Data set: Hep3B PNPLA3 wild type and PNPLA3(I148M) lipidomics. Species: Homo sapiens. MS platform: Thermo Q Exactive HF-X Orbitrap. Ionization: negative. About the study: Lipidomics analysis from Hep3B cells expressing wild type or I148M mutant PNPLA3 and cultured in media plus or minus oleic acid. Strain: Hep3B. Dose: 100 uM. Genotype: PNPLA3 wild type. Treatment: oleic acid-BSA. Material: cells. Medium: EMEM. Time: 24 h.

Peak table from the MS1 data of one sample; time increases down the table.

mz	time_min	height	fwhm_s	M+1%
1498.981	18.65	4.7e4	7	-
849.678	18.65	4.5e4	26	-
790.655	18.67	3.0e5	6	55
1435.969	18.67	9.3e4	8	87
712.638	18.67	7.6e4	5	-
917.705	18.67	7.4e4	28	31
890.686	18.67	7.3e4	22	55
1419.930	18.71	2.6e5	10	91
698.471	18.71	8.7e4	10	78
1555.903	18.71	4.8e4	12	-
538.529	18.73	1.0e5	80	-
214.435	18.73	5.2e4	17	-
1012.815	18.73	4.5e4	14	-
1487.918	18.74	1.1e5	8	70
715.613	18.74	7.9e4	176	-
1556.908	18.76	5.2e4	9	53
720.590	18.77	5.9e4	62	-
860.591	18.79	1.4e5	87	37
711.480	18.79	1.1e5	11	90
839.618	18.79	6.8e4	65	-
1011.811	18.79	6.7e4	16	-
587.471	18.79	4.0e4	65	-
551.541	18.80	2.1e5	86	-
846.756	18.80	1.5e5	4	56
820.740	18.80	8.2e4	5	55
1581.919	18.80	7.8e4	9	68
610.561	18.80	5.6e4	21	-
812.585	18.80	4.2e4	30	-
1474.982	18.82	1.7e5	14	-
1513.932	18.82	1.3e5	8	87
473.282	18.82	8.7e4	62	37
727.648	18.82	5.8e4	80	-
249.031	18.82	4.6e4	7	-
1507.916	18.82	4.1e4	9	104
834.756	18.83	1.5e5	4	51
748.619	18.83	5.0e4	93	-
1649.908	18.83	4.2e4	9	115
902.743	18.85	4.1e4	4	-
859.588	18.88	2.2e5	90	-
1473.976	18.88	1.9e5	17	-
763.604	18.88	9.8e4	85	-
1385.948	18.88	8.3e4	12	92
248.886	18.88	5.2e4	23	-
236.930	18.90	1.3e5	187	-
1539.948	18.90	8.4e4	10	88
1607.935	18.90	4.4e4	11	90
659.454	18.90	4.3e4	19	-
1471.961	18.92	2.6e5	9	84
724.487	18.92	1.0e5	10	65
1411.964	18.95	2.3e5	10	85
249.035	18.95	4.1e4	8	-
744.598	18.98	5.3e4	107	-
1433.944	18.98	4.2e4	9	74
1476.997	19.02	1.7e5	21	-
1437.981	19.04	1.8e5	11	90
1395.929	19.08	5.3e4	15	-
1459.961	19.08	4.2e4	9	63
1373.948	19.10	2.0e5	11	71
552.544	19.10	8.7e4	80	-
846.756	19.11	1.4e5	10	76
820.741	19.11	1.3e5	5	55
699.981	19.11	4.7e4	11	42
1347.932	19.11	4.3e4	12	58
1421.946	19.13	1.9e5	12	98
822.755	19.13	1.2e5	4	51
1489.934	19.13	6.0e4	16	89
916.758	19.14	9.4e4	4	64
1557.923	19.14	4.9e4	16	-
481.332	19.16	9.1e4	45	-
699.479	19.16	5.9e4	11	-
713.491	19.16	5.9e4	11	-
580.576	19.17	7.4e4	97	-
1651.924	19.17	5.1e4	11	118
1515.948	19.18	1.3e5	11	86
1583.934	19.18	9.8e4	9	78
1499.987	19.18	4.9e4	22	-
297.162	19.18	4.0e4	23	-
712.487	19.20	1.3e5	10	91
500.439	19.20	9.5e4	84	-
569.514	19.20	7.1e4	39	-
299.919	19.21	3.0e5	109	-
214.435	19.21	6.8e4	26	-
597.546	19.21	5.5e4	31	-
221.154	19.21	5.4e4	26	-
723.686	19.21	4.4e4	9	-
482.336	19.21	4.2e4	42	-
290.866	19.21	4.1e4	46	-
565.556	19.23	2.1e5	93	-
640.595	19.23	5.3e4	67	-
525.471	19.23	4.2e4	86	-
725.495	19.24	1.3e5	9	71
1609.949	19.24	6.3e4	11	83
1473.976	19.26	3.7e5	10	85
1541.965	19.26	1.3e5	10	91
862.685	19.26	6.3e4	8	69
527.467	19.27	4.0e5	91	-
555.498	19.27	3.2e5	90	-
566.560	19.27	1.0e5	66	-
229.905	19.27	6.2e4	44	-
457.388	19.27	5.8e4	72	-
688.957	19.27	4.3e4	34	-
294.179	19.29	6.1e4	157	-
214.438	19.29	4.3e4	7	-
226.911	19.29	4.3e4	4	-
1294.126	19.30	5.4e4	4	89
708.688	19.30	5.1e4	4	-
1413.979	19.33	1.3e5	10	95
1479.014	19.35	1.1e5	12	-
1017.837	19.36	4.4e4	88	-
1461.976	19.38	4.1e4	8	-
248.936	19.39	4.1e4	8	-
1439.995	19.40	1.8e5	10	86
249.035	19.40	7.0e4	21	-
848.772	19.42	1.2e5	5	47
656.885	19.42	9.1e4	11	-
248.987	19.42	4.4e4	7	-
822.757	19.43	8.6e4	4	45
716.616	19.45	4.4e4	33	-
1592.374	19.49	6.6e4	4	91
248.892	19.49	4.6e4	8	-
1013.826	19.51	5.6e4	27	-
995.876	19.54	1.9e5	5	73
1375.963	19.54	1.0e5	15	79
1518.967	19.54	6.5e4	11	55
1063.865	19.54	5.8e4	4	-
1401.978	19.55	4.0e5	13	85
714.500	19.55	4.3e4	8	-
1449.977	19.57	2.3e5	14	87
1585.950	19.57	4.4e4	14	-
738.583	19.58	4.3e4	118	-
1014.830	19.58	4.0e4	18	-
668.626	19.60	5.1e4	21	-
1653.940	19.60	4.4e4	8	-
639.593	19.61	1.2e5	67	-
244.900	19.61	9.0e4	98	-
1517.963	19.61	8.0e4	11	-
667.624	19.61	6.4e4	44	-
471.404	19.61	5.5e4	37	-
1586.955	19.61	4.2e4	11	-
300.920	19.61	4.1e4	38	-
499.435	19.62	2.5e5	90	-
528.470	19.62	1.6e5	88	-
1611.963	19.62	4.7e4	7	80
288.140	19.62	4.5e4	30	-
1475.992	19.64	2.6e5	12	86
485.420	19.64	9.3e4	76	-
726.502	19.65	1.1e5	11	76
1543.978	19.65	9.3e4	11	93
407.169	19.65	8.6e4	97	-
227.092	19.65	7.1e4	33	-
874.788	19.65	4.5e4	8	-
373.049	19.65	4.5e4	29	-
286.027	19.67	2.2e5	34	-
222.878	19.67	1.5e5	46	-
247.820	19.67	1.0e5	11	-
248.936	19.67	9.3e4	9	-
248.988	19.67	9.2e4	19	-
236.105	19.67	8.7e4	18	-
713.495	19.67	8.7e4	13	91
357.011	19.67	5.5e4	35	-
387.102	19.67	5.5e4	15	-
394.892	19.67	5.2e4	15	-
277.144	19.67	4.2e4	23	-
248.889	19.68	2.4e5	35	-
304.914	19.68	8.3e4	13	-
330.993	19.68	8.0e4	15	-
848.771	19.70	2.9e5	5	66
267.010	19.70	1.6e5	14	-
874.722	19.70	7.2e4	4	-
847.702	19.70	5.8e4	4	-
295.228	19.70	4.9e4	9	-
371.901	19.70	4.9e4	23	-
623.599	19.70	4.5e4	53	-
398.372	19.70	4.2e4	17	-
429.151	19.70	4.2e4	14	-
248.975	19.71	1.8e5	6	-
485.000	19.71	1.4e5	361	-
1480.022	19.71	1.0e5	12	63
876.801	19.71	9.6e4	5	-
272.019	19.71	5.6e4	15	-
372.901	19.71	5.0e4	12	-
328.980	19.71	4.7e4	12	-
226.985	19.71	4.2e4	14	-
334.997	19.73	1.5e5	15	-
216.879	19.73	9.7e4	11	-
227.981	19.73	9.6e4	15	-
214.432	19.73	9.0e4	10	-
873.719	19.73	7.3e4	7	-
228.963	19.73	5.8e4	12	-
285.207	19.73	5.0e4	18	-
229.144	19.73	4.2e4	57	-
285.909	19.73	4.0e4	12	-
378.918	19.74	3.9e5	15	-
219.878	19.74	1.1e5	18	-
1415.992	19.74	6.2e4	14	74
401.083	19.74	4.2e4	25	-
446.906	19.76	2.3e5	33	-
204.970	19.76	1.9e5	25	-
332.922	19.76	1.5e5	15	-
402.985	19.76	1.4e5	33	-
367.960	19.76	6.1e4	30	-
949.751	19.76	5.8e4	8	71
579.572	19.77	1.9e5	96	-
238.931	19.77	1.5e5	34	-
514.893	19.77	1.4e5	32	-
430.069	19.77	1.1e5	39	-
302.833	19.77	4.4e4	11	-
761.605	19.77	4.3e4	20	-
664.670	19.77	4.0e4	24	-
400.909	19.79	1.6e5	34	-
333.938	19.79	7.6e4	32	-
430.929	19.79	7.5e4	20	-
308.916	19.79	6.5e4	32	-
532.942	19.79	5.8e4	10	-
396.891	19.79	5.1e4	6	-
232.914	19.79	4.1e4	8	-
202.928	19.80	2.2e5	38	-
536.884	19.80	1.6e5	28	-
538.959	19.80	1.0e5	27	-
1442.010	19.80	9.8e4	13	74
298.957	19.80	5.3e4	37	-
757.647	19.80	4.9e4	28	-
468.896	19.82	1.2e5	32	-
470.972	19.82	9.6e4	33	-
1294.126	19.82	9.6e4	4	79
376.904	19.82	6.4e4	15	-
435.894	19.82	5.9e4	35	-
265.937	19.82	4.2e4	9	-
306.919	19.83	1.6e5	33	-
249.036	19.83	1.5e5	13	-
582.880	19.83	7.5e4	27	-
556.880	19.83	6.0e4	19	-
695.655	19.83	5.7e4	45	-
285.031	19.83	5.4e4	38	-
606.947	19.83	5.0e4	11	-
443.062	19.83	4.7e4	14	-
650.868	19.83	4.5e4	7	-
540.905	19.83	4.1e4	21	-
392.956	19.83	4.1e4	8	-
469.913	19.83	4.1e4	10	-
504.936	19.85	2.6e5	13	-
588.898	19.85	1.3e5	13	-
594.591	19.85	8.7e4	84	-
436.949	19.85	7.4e4	28	-
715.613	19.85	6.4e4	6	48
436.877	19.85	5.5e4	26	-
457.077	19.85	4.9e4	10	-
578.869	19.85	4.8e4	7	-
624.868	19.85	4.6e4	7	-
498.916	19.85	4.0e4	36	-
274.977	19.86	1.8e5	28	-
656.885	19.86	1.4e5	10	-
442.894	19.86	8.6e4	26	-
604.872	19.86	5.7e4	12	-
572.924	19.86	4.5e4	7	-
797.603	19.88	1.2e5	6	49
736.585	19.88	1.0e5	8	-
488.893	19.89	5.8e4	31	-
724.873	19.89	4.5e4	4	-
608.607	19.91	6.6e4	97	-
214.435	19.94	9.5e4	28	-
239.129	19.94	4.5e4	87	-
248.975	19.95	1.7e5	5	-
975.766	19.95	1.6e5	4	54
248.980	19.95	1.3e5	26	-
727.510	19.95	7.7e4	7	61
368.889	19.95	5.7e4	16	-
464.955	19.95	5.5e4	27	-
215.128	19.95	4.8e4	33	-
265.951	19.95	4.4e4	28	-
714.502	19.95	4.2e4	11	-
249.029	19.96	1.8e5	7	-
1478.007	19.96	1.4e5	12	87
949.749	19.96	7.1e4	4	-
636.638	19.96	6.3e4	21	-
928.834	19.96	5.1e4	12	-
329.233	19.96	5.0e4	32	-
462.880	19.96	4.5e4	18	-
1545.993	19.96	4.5e4	13	109
610.562	19.96	4.2e4	21	-
1403.994	19.98	3.4e5	11	83
611.562	19.98	1.8e5	73	45
955.854	19.98	9.9e4	3	-
541.483	19.98	9.2e4	29	-
954.850	19.98	8.8e4	5	-
830.592	19.98	5.4e4	18	-
248.713	19.98	4.9e4	15	-
625.577	19.98	4.7e4	38	-
396.968	19.98	4.6e4	17	-
462.323	19.98	4.3e4	16	-
453.926	19.98	4.2e4	14	-
556.501	19.99	1.4e5	70	21
374.907	19.99	1.1e5	32	-
513.451	19.99	9.8e4	72	49
1482.037	19.99	5.5e4	14	78
593.588	20.01	1.8e5	96	-
510.881	20.01	6.7e4	20	-
401.925	20.02	5.4e4	25	-
266.932	20.02	5.2e4	22	-
556.880	20.02	5.0e4	9	-
583.530	20.04	2.3e5	73	-
624.867	20.04	4.9e4	7	-
813.597	20.05	2.2e5	8	63
656.885	20.05	1.3e5	12	-
793.629	20.05	6.8e4	9	72
859.588	20.05	6.1e4	5	77
597.546	20.05	5.2e4	27	-
273.980	20.05	5.2e4	35	-
410.951	20.05	5.1e4	29	-
206.942	20.05	4.3e4	30	-
469.913	20.05	4.2e4	7	-
606.948	20.05	4.1e4	8	-
763.606	20.07	4.8e4	8	-
578.869	20.07	4.3e4	6	-
288.140	20.08	6.1e4	29	-
296.892	20.08	5.8e4	12	-
572.924	20.08	4.4e4	7	-
472.917	20.10	5.2e4	9	-
248.884	20.12	1.3e5	5	-
584.533	20.12	1.1e5	67	-
761.604	20.12	5.1e4	16	-
723.686	20.12	4.4e4	24	-
486.423	20.12	4.3e4	44	-
250.964	20.13	3.6e5	8	-
248.948	20.13	2.3e5	7	-
607.604	20.13	1.4e5	100	-
348.954	20.13	1.2e5	8	-
250.108	20.13	1.1e5	6	-
247.820	20.13	1.1e5	6	-
942.850	20.13	8.2e4	5	85
1012.874	20.13	4.7e4	21	-
367.906	20.14	1.1e5	40	-
359.071	20.14	8.2e4	9	-
248.927	20.14	6.8e4	27	-
249.035	20.16	1.9e5	9	-
248.975	20.16	1.5e5	7	-
218.878	20.16	6.4e4	8	-
542.486	20.16	4.7e4	12	-
951.765	20.17	2.3e5	6	74
362.941	20.17	1.7e5	35	-
977.782	20.17	1.6e5	6	64
925.751	20.17	1.3e5	5	73
285.909	20.17	4.9e4	26	-
856.763	20.21	4.7e4	4	47
225.007	20.22	1.1e5	11	-
215.005	20.22	8.6e4	10	-
211.097	20.22	6.8e4	14	-
257.052	20.22	5.3e4	11	-
261.010	20.22	4.5e4	11	-
404.929	20.24	1.1e5	14	26
217.000	20.24	5.5e4	9	-
849.719	20.25	2.9e5	5	71
891.722	20.25	6.6e4	7	63
1003.798	20.26	8.5e4	4	69
242.176	20.26	6.0e4	18	-
226.966	20.28	2.5e5	32	15
977.782	20.28	1.3e5	5	69
917.737	20.30	4.1e4	4	60
248.892	20.33	1.2e5	6	-
250.964	20.34	3.4e5	22	-
348.954	20.34	1.0e5	20	-
513.451	20.34	7.8e4	22	-
248.993	20.34	7.0e4	21	-
429.151	20.34	5.7e4	25	-
269.212	20.34	4.8e4	8	-
285.207	20.34	4.4e4	36	-
265.938	20.34	4.3e4	22	-
288.936	20.35	5.9e4	31	-
328.980	20.35	4.1e4	19	-
953.781	20.37	1.0e5	5	53
485.420	20.37	9.2e4	22	28
1432.024	20.37	6.6e4	13	-
471.404	20.37	5.6e4	22	-
559.440	20.37	5.5e4	26	-
499.435	20.39	2.3e5	22	-
238.932	20.39	1.5e5	21	-
956.866	20.39	1.5e5	5	62
622.623	20.39	9.0e4	24	-
735.582	20.39	8.9e4	19	-
442.894	20.39	7.6e4	7	-
367.961	20.39	5.1e4	20	-
272.019	20.39	4.4e4	23	-
300.902	20.39	4.1e4	9	-
297.059	20.39	4.1e4	22	-
306.919	20.40	1.7e5	19	-
367.907	20.40	1.1e5	24	-
333.938	20.40	7.6e4	8	-
609.558	20.40	7.1e4	21	59
1459.043	20.40	6.1e4	12	45
385.939	20.42	2.6e5	18	-
248.980	20.42	1.1e5	21	-
239.092	20.42	7.8e4	104	-
522.914	20.42	5.6e4	16	-
1433.029	20.42	5.6e4	14	-
231.985	20.42	5.3e4	22	-
394.892	20.42	5.0e4	21	-
446.906	20.43	1.7e5	20	-
621.619	20.43	1.5e5	91	-
581.528	20.43	8.1e4	17	-
317.951	20.43	7.3e4	22	-
